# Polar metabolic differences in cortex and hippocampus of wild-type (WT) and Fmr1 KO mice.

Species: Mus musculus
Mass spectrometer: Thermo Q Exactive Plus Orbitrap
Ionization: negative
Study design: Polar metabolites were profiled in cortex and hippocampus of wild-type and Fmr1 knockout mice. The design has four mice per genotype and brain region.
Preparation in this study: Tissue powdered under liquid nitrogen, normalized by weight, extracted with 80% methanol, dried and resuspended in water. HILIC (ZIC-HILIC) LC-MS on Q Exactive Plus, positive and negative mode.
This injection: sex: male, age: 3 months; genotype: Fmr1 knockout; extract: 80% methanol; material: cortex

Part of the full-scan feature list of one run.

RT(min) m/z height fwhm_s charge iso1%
0.04 228.089 3.5e4 6 - -
0.06 105.045 2.9e5 6 - -
0.06 157.051 2.7e5 6 - -
0.06 172.062 9.8e4 6 - -
0.06 202.073 8.2e4 6 - -
0.06 184.062 6.6e4 6 - -
0.06 164.082 5.9e4 6 - -
0.06 135.030 5.5e4 6 - -
0.06 190.073 5.4e4 6 - -
0.06 191.057 4.8e4 6 - -
0.06 174.078 4.7e4 6 - -
0.06 237.089 4.6e4 4 - -
0.06 243.100 3.3e4 4 - -
0.13 115.075 1.7e5 6 - -
0.18 131.035 3.2e4 9 - -
0.23 78.958 2.9e4 19 - -
0.25 115.075 2.0e5 26 - -
0.28 121.028 2.4e5 35 - -
0.28 128.034 1.7e5 16 - -
0.28 162.957 3.0e4 51 - -
0.35 107.035 2.8e5 15 - -
0.35 121.039 1.1e5 15 - -
0.35 131.035 8.4e4 7 - -
0.35 91.029 6.5e4 4 - -
0.40 88.039 1.5e5 29 - -
0.43 150.066 6.5e4 10 - -
0.43 136.050 6.2e4 15 - -
0.43 187.062 3.1e4 6 - -
0.43 108.055 2.9e4 7 - -
0.45 128.034 1.6e5 38 - -
0.50 143.107 2.3e5 16 - -
0.55 112.984 9.5e4 15 - -
0.57 109.039 2.4e5 18 - -
0.57 91.029 1.6e5 22 - -
0.57 133.051 1.0e5 13 - -
0.57 150.066 7.8e4 16 - -
0.57 198.078 5.5e4 12 - -
0.57 172.062 4.3e4 12 - -
0.64 131.035 1.1e5 15 - -
0.64 144.056 4.7e4 12 - -
0.64 189.077 4.3e4 10 - -
0.64 202.073 3.3e4 6 - -
0.67 187.062 2.8e4 7 - -
0.72 90.008 1.7e5 6 - -
0.74 121.028 2.3e5 4 1 10
0.81 116.927 2.0e5 37 - -
0.81 144.056 4.8e4 7 - -
0.84 115.075 1.9e5 29 - -
0.86 121.028 2.3e5 10 - -
0.91 146.081 2.9e4 6 - -
0.94 143.107 2.0e5 4 - -
0.94 161.082 3.3e4 16 - -
0.94 139.006 3.1e4 64 - -
0.96 121.028 2.1e5 4 - -
0.96 91.029 1.3e5 18 - -
0.96 131.035 9.2e4 6 - -
0.96 138.066 3.2e4 15 - -
0.99 99.019 3.6e4 39 - -
1.01 121.028 2.3e5 4 - -
1.11 131.035 1.2e5 12 - -
1.11 130.040 1.1e5 18 - -
1.11 121.051 1.0e5 28 - -
1.11 157.051 9.6e4 13 - -
1.11 133.051 7.8e4 19 - -
1.11 136.050 7.2e4 31 - -
1.11 144.056 5.7e4 18 - -
1.11 172.062 4.5e4 12 - -
1.11 198.078 4.3e4 35 - -
1.11 189.077 4.2e4 26 - -
1.11 177.077 4.2e4 26 - -
1.11 133.040 3.8e4 15 - -
1.11 213.089 3.4e4 12 - -
1.11 173.046 3.1e4 15 - -
1.11 116.024 3.0e4 10 - -
1.11 119.024 2.8e4 10 - -
1.13 109.039 2.8e5 20 1 6
1.13 122.035 7.6e4 18 - -
1.13 147.067 7.0e4 19 - -
1.13 146.071 6.9e4 19 - -
1.13 124.050 6.4e4 34 - -
1.13 110.035 5.7e4 26 - -
1.13 162.066 5.3e4 41 - -
1.13 108.055 4.3e4 15 - -
1.13 146.035 4.2e4 13 - -
1.13 160.051 4.0e4 19 - -
1.13 95.024 3.8e4 47 - -
1.13 97.039 3.6e4 4 - -
1.13 216.089 3.4e4 18 - -
1.13 161.045 3.3e4 38 - -
1.13 228.932 3.2e4 25 - -
1.13 202.073 3.0e4 10 - -
1.13 161.082 2.9e4 9 - -
1.13 152.045 2.8e4 26 - -
1.13 225.089 2.8e4 29 - -
1.13 123.019 2.8e4 16 - -
1.16 90.008 1.8e5 10 - -
1.20 143.107 2.1e5 16 - -
1.20 114.935 3.5e4 10 - -
1.25 114.018 4.6e4 28 - -
1.28 91.029 1.9e5 51 - -
1.28 148.051 1.2e5 9 - -
1.28 81.044 6.8e4 9 - -
1.28 138.066 5.3e4 7 - -
1.28 96.055 4.6e4 7 - -
1.28 134.071 3.6e4 6 - -
1.28 173.117 3.2e4 19 - -
1.28 94.028 2.8e4 29 - -
1.30 175.062 4.7e4 50 - -
1.30 187.062 3.0e4 7 - -
1.33 90.008 2.2e5 7 - -
1.33 149.046 3.6e4 35 - -
1.37 112.984 1.0e5 225 - -
1.40 806.546 2.2e5 10 1 54
1.40 822.542 1.3e5 10 1 35
1.40 809.513 4.9e4 10 - -
1.40 416.255 4.3e4 10 - -
1.40 881.519 4.2e4 10 - -
1.40 797.534 3.6e4 12 - -
1.40 821.546 3.2e4 7 - -
1.40 475.289 3.0e4 9 - -
1.40 440.762 4.8e4 9 2 48
1.42 883.535 2.9e5 12 1 54
1.42 857.520 2.8e5 12 1 47
1.42 810.531 2.7e5 10 1 46
1.42 786.530 2.5e5 13 1 46
1.42 888.625 2.3e5 12 1 59
1.42 760.515 2.3e5 12 1 33
1.42 92.727 1.5e5 10 - -
1.42 890.640 1.4e5 13 - -
1.42 882.530 1.3e5 10 - -
1.42 832.515 1.1e5 12 - -
1.42 833.520 1.1e5 10 - -
1.42 862.609 8.9e4 10 - -
1.42 393.263 7.6e4 8 - -
1.42 92.839 6.9e4 9 - -
1.42 878.499 6.1e4 10 1 63
1.42 850.525 5.9e4 12 1 58
1.42 806.499 5.6e4 13 1 79
1.42 906.636 5.4e4 16 1 51
1.42 773.533 5.2e4 13 - -
1.42 92.726 4.1e4 10 - -
1.42 804.531 3.8e4 7 - -
1.42 856.509 3.3e4 6 - -
1.43 404.761 1.1e5 9 2 57
1.43 421.227 3.6e4 17 - -
1.43 423.751 2.8e4 10 2 67
1.45 747.518 2.2e5 14 1 60
1.45 838.563 2.1e5 14 1 56
1.45 418.777 1.2e5 10 2 48
1.45 379.753 1.1e5 10 2 58
1.45 722.513 9.3e4 13 - -
1.45 878.604 7.5e4 13 1 53
1.45 309.222 6.4e4 9 1 27
1.45 866.518 4.8e4 10 - -
1.45 772.989 4.6e4 9 - -
1.45 798.535 4.1e4 10 - -
1.45 898.510 3.6e4 12 - -
1.45 166.040 3.2e4 13 - -
1.45 98.508 3.1e4 6 - -
1.45 778.514 2.9e4 7 - -
1.45 709.464 2.8e4 7 - -
1.45 239.059 2.0e5 22 - -
1.45 392.761 1.2e5 10 - -
1.45 415.753 7.1e4 9 - -
1.45 560.336 6.7e4 16 1 30
1.45 657.511 3.6e4 12 - -
1.45 530.326 3.1e4 14 1 32
1.45 311.296 2.8e4 33 - -
1.47 393.769 2.3e5 11 2 45
1.47 762.507 2.1e5 14 1 47
1.47 747.480 1.5e5 19 2 93
1.47 546.321 1.2e5 13 1 34
1.47 734.974 1.1e5 13 - -
1.47 764.522 9.6e4 14 1 51
1.47 891.645 8.4e4 12 1 40
1.47 721.463 4.9e4 14 - -
1.47 863.612 4.8e4 10 - -
1.47 138.066 4.4e4 17 - -
1.47 746.473 3.5e4 12 2 138
1.47 394.766 3.1e4 10 2 63
1.47 362.714 2.8e4 10 - -
1.48 564.536 1.4e5 12 1 38
1.48 562.521 8.4e4 9 1 34
1.50 165.040 3.0e5 16 - -
1.50 746.514 2.6e5 13 - -
1.50 223.028 1.9e5 19 - -
1.50 735.479 1.7e5 20 2 90
1.50 282.252 1.2e5 29 - -
1.50 340.203 1.0e5 26 - -
1.50 760.485 9.6e4 14 2 92
1.50 772.529 9.2e4 14 - -
1.50 710.472 8.7e4 16 - -
1.50 759.478 5.8e4 10 2 89
1.50 773.494 5.3e4 13 2 77
1.50 777.562 3.9e4 14 - -
1.50 636.352 3.3e4 20 - -
1.50 87.839 3.1e4 14 - -
1.50 813.549 3.0e4 9 - -
1.50 419.257 3.0e4 26 - -
1.50 735.415 2.9e4 9 - -
1.50 482.255 1.6e5 24 - -
1.50 673.482 8.0e4 26 - -
1.52 750.545 1.7e5 17 1 45
1.52 771.932 1.5e5 13 1 38
1.52 749.997 1.5e5 28 2 84
1.52 327.233 1.4e5 18 1 27
1.52 723.479 1.3e5 25 - -
1.52 734.471 1.1e5 17 - -
1.52 313.079 8.3e4 16 - -
1.52 608.321 7.2e4 28 - -
1.52 742.540 6.8e4 17 - -
1.52 149.008 6.4e4 14 - -
1.52 842.556 6.3e4 14 1 53
1.52 870.587 5.9e4 19 - -
1.52 772.487 5.8e4 16 - -
1.52 721.966 5.6e4 12 2 122
1.52 716.524 5.2e4 22 1 53
1.52 497.242 3.6e4 13 2 70
1.52 697.462 3.0e4 13 - -
1.52 240.059 2.9e4 15 - -
1.54 776.558 8.5e4 19 - -
1.54 124.050 5.8e4 20 - -
1.54 712.989 5.7e4 32 - -
1.54 122.035 5.6e4 17 - -
1.54 297.047 5.0e4 14 - -
1.54 110.035 4.1e4 22 - -
1.54 792.596 3.8e4 26 - -
1.54 866.557 3.0e4 14 - -
1.54 133.040 2.8e4 9 - -
1.55 646.615 3.5e4 14 - -
1.55 224.027 3.1e4 16 - -
1.57 794.555 2.2e5 26 1 43
1.57 326.188 2.0e5 26 - -
1.57 724.487 1.9e5 29 - -
1.57 749.494 1.9e5 22 - -
1.57 738.503 1.5e5 36 - -
1.57 772.434 1.4e5 10 - -
1.57 723.982 1.1e5 26 - -
1.57 710.973 7.5e4 17 2 89
1.57 285.271 7.2e4 30 - -
1.57 938.485 6.4e4 10 2 87
1.57 177.077 4.2e4 16 - -
1.57 255.222 4.0e4 6 - -
1.57 255.245 3.9e4 16 - -
1.57 726.545 3.6e4 10 - -
1.57 871.591 3.3e4 9 - -
1.57 189.077 3.2e4 17 - -
1.57 728.560 3.1e4 22 - -
1.57 849.606 3.1e4 17 - -
1.57 410.238 3.0e4 32 - -
1.57 279.233 7.4e4 29 - -
1.57 327.180 4.9e4 26 - -
1.57 590.311 4.6e4 30 - -
1.57 674.485 3.4e4 26 1 32
1.57 509.289 3.4e4 26 1 29
1.59 778.577 8.6e4 28 1 54
1.59 700.529 4.2e4 22 - -
1.59 353.200 3.8e4 20 - -
1.59 362.237 3.6e4 22 - -
1.60 298.156 9.3e4 20 - -
1.60 644.503 4.4e4 24 1 42
1.62 724.989 1.4e5 33 - -
1.62 933.001 9.9e4 13 - -
1.62 751.004 7.8e4 35 2 71
1.62 337.133 6.7e4 13 1 22
1.62 744.556 5.9e4 25 1 46
1.62 294.651 5.6e4 21 - -
1.62 930.486 5.2e4 9 2 138
1.62 279.163 3.0e4 14 - -
1.62 279.127 2.9e4 10 - -
1.62 253.217 1.6e5 26 - -
1.62 482.756 8.8e4 22 2 39
1.62 299.259 8.3e4 18 - -
1.62 531.274 3.4e4 22 1 33
1.62 697.357 3.2e4 28 - -
1.62 555.273 3.0e4 28 - -
1.64 102.000 3.1e5 12 - -
1.64 297.243 1.6e5 26 1 19
1.64 271.228 1.3e5 20 - -
1.64 522.237 9.6e4 17 2 49
1.64 101.942 9.4e4 10 - -
1.64 791.592 9.3e4 28 - -
1.64 101.998 8.4e4 12 - -
1.64 611.317 7.7e4 8 3 97
1.64 309.174 6.7e4 19 - -
1.64 102.111 5.9e4 10 - -
1.64 528.310 5.9e4 26 1 28
1.64 848.604 5.6e4 30 - -
1.64 313.165 5.3e4 23 - -
1.64 521.734 5.2e4 17 - -
1.64 926.482 5.2e4 7 - -
1.64 699.477 4.0e4 26 - -
1.64 933.504 3.9e4 9 - -
1.64 759.478 3.9e4 7 - -
1.64 846.588 3.7e4 13 - -
1.64 225.089 3.0e4 4 - -
1.64 270.252 3.0e4 38 - -
1.64 257.212 2.8e4 16 - -
1.66 903.464 1.1e5 12 2 88
1.66 480.310 7.0e4 30 - -
1.66 925.476 6.4e4 12 2 100
1.66 727.005 6.3e4 33 - -
1.66 763.003 4.2e4 20 - -
1.66 640.401 3.2e4 17 1 48
1.66 146.081 3.0e4 17 - -
1.67 319.228 4.4e4 16 - -
1.67 248.582 4.0e4 18 - -
1.67 343.228 2.9e4 16 - -
1.69 737.494 1.8e5 26 2 60
1.69 739.004 1.1e5 29 2 63
1.69 228.205 8.5e4 19 - -
1.69 712.487 6.6e4 28 - -
1.69 123.901 5.1e4 98 - -
1.69 241.072 4.2e4 14 - -
1.69 307.158 3.5e4 17 - -
1.69 311.223 3.3e4 29 - -
1.69 524.300 9.5e4 29 - -
1.71 248.080 1.7e5 15 - -
1.71 335.223 5.4e4 13 1 23
1.71 255.222 4.2e4 14 - -
1.71 295.228 3.9e4 31 - -
1.71 699.981 3.6e4 28 - -
1.71 582.342 3.2e4 30 - -
1.71 330.138 3.2e4 20 - -
1.71 798.648 3.2e4 22 - -
1.71 251.165 3.0e4 13 - -
1.71 161.045 3.0e4 7 - -
1.71 254.221 2.9e4 28 - -
1.72 252.073 2.5e5 10 1 14
1.72 620.293 9.7e4 19 - -
1.72 242.220 3.5e4 29 - -
1.74 213.186 1.7e5 16 - -
1.74 599.321 1.6e5 27 1 34
1.74 713.495 8.3e4 33 2 90
1.74 221.154 7.3e4 33 - -
1.74 478.294 6.1e4 26 - -
1.74 597.305 5.3e4 26 - -
1.74 522.284 5.3e4 23 - -
1.74 313.238 5.2e4 23 - -
1.74 215.165 4.2e4 19 - -
1.74 928.974 4.1e4 10 - -
1.74 205.123 4.1e4 15 - -
1.74 279.197 3.9e4 14 1 28
1.74 162.957 3.6e4 32 - -
1.74 285.134 3.2e4 10 - -
1.74 167.143 3.2e4 9 - -
1.74 236.096 1.5e5 9 1 9
1.74 249.149 6.2e4 15 1 23
1.76 269.140 3.1e5 10 1 18
1.76 619.289 2.7e5 21 - -
1.76 524.279 1.8e5 25 1 29
1.76 568.269 1.4e5 23 1 33
1.76 725.493 1.1e5 35 2 68
1.76 822.584 6.9e4 35 - -
1.76 274.112 6.8e4 9 - -
1.76 207.138 6.6e4 17 - -
1.76 243.196 5.6e4 14 - -
1.76 557.329 4.7e4 30 - -
1.76 290.188 4.5e4 16 - -
1.76 241.181 4.3e4 16 - -
1.76 450.207 4.0e4 10 - -
1.76 375.218 3.4e4 15 1 22
1.76 572.293 3.4e4 23 - -
1.76 225.186 3.3e4 23 - -
1.77 239.165 3.9e4 16 - -
1.79 211.133 1.5e5 15 - -
1.79 500.279 9.1e4 25 - -
1.79 233.118 6.7e4 12 - -
1.79 195.138 5.5e4 15 - -
1.79 452.279 5.3e4 23 1 24
1.79 256.101 3.9e4 13 - -
1.79 261.150 3.6e4 15 - -
1.79 267.160 3.0e4 19 - -
1.79 435.252 2.9e4 29 - -
1.81 143.107 2.3e5 29 - -
1.81 333.207 1.6e5 11 1 21
1.81 253.145 1.4e5 10 1 20
1.81 315.197 1.2e5 12 1 25
1.81 571.290 1.2e5 20 - -
1.81 209.154 1.1e5 10 - -
1.81 169.122 8.1e4 13 - -
1.81 209.118 6.7e4 15 - -
1.81 187.133 5.0e4 12 - -
1.81 193.123 4.9e4 12 - -
1.81 239.129 3.8e4 29 - -
1.81 367.213 3.8e4 19 - -
1.81 624.316 3.0e4 25 - -
1.83 188.111 1.2e5 10 - -
1.83 167.107 9.9e4 15 - -
1.83 183.138 5.6e4 17 - -
1.83 248.973 5.3e4 6 - -
1.83 251.129 4.1e4 13 - -
1.83 199.133 3.9e4 26 - -
1.83 215.128 3.2e4 17 - -
1.84 236.078 9.4e4 9 - -
1.84 409.236 6.4e4 25 - -
1.84 540.274 2.8e4 22 - -
1.86 556.326 1.6e5 27 - -
1.86 165.091 8.1e4 7 - -
1.86 315.138 7.0e4 13 1 35
